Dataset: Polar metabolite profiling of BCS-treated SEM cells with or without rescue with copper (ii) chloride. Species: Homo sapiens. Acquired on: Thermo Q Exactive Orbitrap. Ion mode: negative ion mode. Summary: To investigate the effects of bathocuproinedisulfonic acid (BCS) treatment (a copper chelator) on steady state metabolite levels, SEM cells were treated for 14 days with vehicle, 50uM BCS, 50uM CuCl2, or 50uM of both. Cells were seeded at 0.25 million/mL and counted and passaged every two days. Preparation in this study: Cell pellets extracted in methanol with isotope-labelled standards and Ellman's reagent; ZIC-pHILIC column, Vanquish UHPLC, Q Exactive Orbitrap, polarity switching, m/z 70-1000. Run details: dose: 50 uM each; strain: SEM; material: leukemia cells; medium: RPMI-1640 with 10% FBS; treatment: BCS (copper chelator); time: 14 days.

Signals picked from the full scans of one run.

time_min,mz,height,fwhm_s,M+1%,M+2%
7.37,76.970,4.8e5,62,-,-
7.37,207.997,2.0e5,18,-,-
7.37,125.011,1.8e5,37,-,-
7.37,294.179,1.8e5,56,-,-
7.37,115.004,1.8e5,49,-,-
7.37,265.057,1.6e5,43,-,-
7.37,183.103,1.6e5,10,-,-
7.37,753.979,1.5e5,12,-,-
7.37,449.030,1.4e5,15,40,-
7.37,232.063,1.2e5,16,-,-
7.37,207.024,1.2e5,10,-,-
7.37,372.994,1.1e5,27,-,-
7.40,80.965,1.0e6,53,-,-
7.40,305.033,2.2e5,14,-,-
7.40,136.040,2.0e5,42,-,-
7.40,72.993,1.3e5,9,-,-
7.40,502.021,1.1e5,16,-,-
7.42,253.002,1.1e6,10,7,-
7.42,232.051,1.7e6,12,-,-
7.42,95.980,4.0e5,56,-,-
7.42,330.980,3.2e5,12,-,-
7.42,291.053,2.2e5,6,-,-
7.42,131.015,2.0e5,13,-,-
7.42,112.986,1.9e5,77,-,-
7.42,263.058,1.7e5,14,-,-
7.42,297.010,1.7e5,12,-,-
7.42,299.965,1.3e5,7,-,-
7.42,199.098,1.2e5,12,-,-
7.42,279.053,1.2e5,19,-,-
7.42,395.180,1.1e5,16,-,-
7.42,196.979,1.1e5,7,-,-
7.42,166.041,1.1e5,12,-,-
7.45,169.000,4.7e5,46,-,-
7.45,169.016,2.9e5,58,-,-
7.45,105.023,2.4e5,7,-,-
7.45,127.077,1.3e5,39,-,-
7.45,180.990,1.2e5,36,-,-
7.47,293.176,1.0e6,64,-,-
7.47,208.993,7.4e5,21,-,-
7.47,272.041,4.3e5,14,19,-
7.47,149.046,4.2e5,19,-,-
7.47,142.999,3.6e5,19,-,-
7.47,214.036,3.6e5,16,-,-
7.47,183.030,2.2e5,25,-,-
7.47,285.974,1.1e5,19,-,-
7.49,304.982,3.0e5,18,-,-
7.49,566.967,2.8e5,15,-,-
7.50,166.054,1.3e6,50,-,-
7.50,286.970,4.6e5,20,-,-
7.50,227.020,4.5e5,13,5,-
7.50,345.083,4.3e5,15,-,-
7.50,237.124,2.3e5,52,-,-
7.50,352.971,1.9e5,22,-,-
7.50,100.986,1.8e5,27,-,-
7.50,169.062,1.8e5,7,-,-
7.50,151.051,1.7e5,19,-,-
7.50,108.996,1.7e5,43,-,-
7.50,223.009,1.4e5,19,-,-
7.50,151.981,1.1e5,25,-,-
7.50,226.018,1.0e5,4,-,-
7.52,165.019,6.1e5,56,-,-
7.52,291.072,3.3e5,40,-,-
7.52,301.069,2.0e5,17,-,-
7.52,183.103,1.3e5,31,-,-
7.52,111.045,1.1e5,12,-,-
7.55,219.051,5.6e5,40,-,-
7.55,189.091,3.6e5,15,-,-
7.55,693.027,1.7e5,27,-,-
7.55,249.171,1.2e5,46,-,-
7.55,221.155,1.1e5,10,-,-
7.57,235.046,6.7e5,19,11,-
7.57,205.160,2.2e5,50,-,-
7.57,145.051,2.1e5,71,-,-
7.57,137.036,1.9e5,33,-,-
7.57,241.217,1.7e5,46,-,-
7.57,154.947,1.4e5,31,-,-
7.57,365.073,1.2e5,21,-,-
7.57,169.098,1.2e5,34,-,-
7.57,186.041,1.1e5,12,-,-
7.57,140.035,1.1e5,15,-,-
7.57,196.029,1.1e5,16,-,-
7.57,83.014,1.0e5,13,-,-
7.60,356.999,5.4e5,38,-,-
7.60,139.051,2.7e5,15,-,-
7.60,212.076,2.7e5,15,-,-
7.60,142.015,2.6e5,25,-,-
7.60,202.049,1.8e5,12,-,-
7.60,160.025,1.4e5,25,-,-
7.60,304.049,1.3e5,10,-,-
7.60,143.035,1.3e5,30,-,-
7.60,155.035,1.2e5,13,-,-
7.61,355.068,1.9e5,12,-,-
7.61,313.021,1.4e5,12,-,-
7.62,204.088,4.5e5,19,-,-
7.62,187.073,4.1e5,13,-,-
7.62,98.025,2.5e5,50,-,-
7.62,185.082,2.1e5,55,-,-
7.62,280.983,1.5e5,56,-,-
7.62,199.991,1.1e5,6,-,-
7.62,193.008,1.1e5,21,-,-
